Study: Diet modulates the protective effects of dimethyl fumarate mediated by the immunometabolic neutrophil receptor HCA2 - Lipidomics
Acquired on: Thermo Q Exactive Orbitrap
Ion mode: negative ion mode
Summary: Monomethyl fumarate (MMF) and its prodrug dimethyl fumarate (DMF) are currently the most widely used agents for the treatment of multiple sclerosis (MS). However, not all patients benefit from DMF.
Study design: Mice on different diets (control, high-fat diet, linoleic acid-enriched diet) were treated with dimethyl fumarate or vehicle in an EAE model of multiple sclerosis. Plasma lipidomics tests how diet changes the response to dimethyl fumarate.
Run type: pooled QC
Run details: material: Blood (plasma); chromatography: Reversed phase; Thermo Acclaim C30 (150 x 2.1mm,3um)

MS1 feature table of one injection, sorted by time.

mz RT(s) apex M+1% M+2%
886.3149 163 2.8e5 - -
931.3137 163 2.8e5 - -
466.2928 163 2.4e5 - -
953.2966 163 1.8e5 - -
701.3087 164 2.8e5 - -
768.2914 164 2.1e5 47 -
604.2333 164 1.6e5 - -
1208.3278 164 1.6e5 - -
622.2883 164 1.6e5 - -
778.9661 167 7.9e4 - -
602.2706 167 7.6e4 - -
710.9783 169 1.6e5 - -
366.9839 169 5.6e4 - -
1077.9627 169 4.8e4 - -
552.3302 171 2.5e5 33 -
492.3088 171 1.2e5 - -
690.0011 171 5.3e4 - -
329.2482 172 7.8e4 - -
537.9282 172 2.9e4 - -
682.3338 175 1.5e5 - -
889.3428 175 7.0e4 - -
750.3208 175 6.8e4 - -
1059.6634 175 6.4e4 - -
998.2864 175 6.1e4 - -
378.1530 175 4.1e4 - -
337.2051 176 2.8e5 17 -
658.3335 176 1.8e5 - -
305.2480 176 1.7e5 - -
929.2976 176 1.2e5 - -
329.0465 176 1.0e5 - -
812.2803 176 9.7e4 - -
597.3042 176 6.9e4 - -
666.2766 176 5.6e4 - -
794.3092 176 5.2e4 - -
1025.3194 176 3.8e4 - -
976.3055 176 3.6e4 - -
401.0860 178 2.6e5 - -
584.2992 178 2.6e5 44 -
726.3215 178 1.2e5 - -
957.3314 178 4.5e4 - -
580.3178 178 3.8e4 - -
596.0095 181 3.6e5 45 54
656.0209 181 2.3e5 - -
645.9921 181 1.8e5 - -
417.2099 181 1.0e5 - -
526.2938 181 7.7e4 - -
744.2926 183 2.7e5 - -
311.1681 183 1.1e5 - -
1403.6457 186 2.6e5 - -
616.3616 186 2.3e5 56 -
1120.6368 186 1.7e5 - -
580.2338 186 1.6e5 - -
1187.6181 186 1.2e5 - -
361.1629 186 1.1e5 - -
1093.6207 188 3.0e5 - -
907.3143 188 2.8e5 - -
1692.9828 188 2.0e5 147 -
1470.6358 188 2.0e5 - -
1161.6064 188 1.5e5 - -
1307.6092 188 1.4e5 103 -
861.3100 188 1.1e5 - -
1052.6523 191 1.8e5 - -
557.3200 191 1.8e5 - -
947.6112 191 1.8e5 - -
560.2983 191 1.6e5 - -
975.3005 191 1.3e5 - -
1197.6533 193 3.1e5 84 -
1204.6965 193 2.9e5 - -
1658.0553 193 2.5e5 - -
1367.7080 193 1.6e5 - -
1428.6588 193 1.2e5 - -
587.4054 196 2.1e5 - -
1726.0459 196 1.5e5 - -
580.3609 198 3.7e5 36 -
1223.6678 198 3.6e5 64 -
556.3172 198 3.0e5 - -
865.3435 198 2.9e5 50 -
1169.7679 198 2.6e5 - -
709.3652 198 2.5e5 43 -
1298.6990 198 2.3e5 - -
770.3090 198 2.1e5 - -
563.3613 198 2.0e5 - -
1291.6554 198 1.8e5 75 -
1031.6308 198 1.6e5 - -
872.3864 198 1.4e5 - -
425.2573 198 1.4e5 - -
1006.6860 200 3.4e5 44 -
1064.6897 200 2.8e5 61 -
484.3311 200 2.3e5 - -
1752.0634 200 1.8e5 - -
1071.7335 200 1.5e5 - -
1013.7296 200 1.4e5 - -
511.3163 200 1.3e5 - -
606.2498 200 1.1e5 - -
287.2858 200 9.6e4 - -
584.3564 205 2.2e5 42 -
611.3304 205 2.2e5 30 -
553.3253 205 1.4e5 - -
1926.1727 205 1.2e5 95 -
679.3182 205 1.0e5 - -
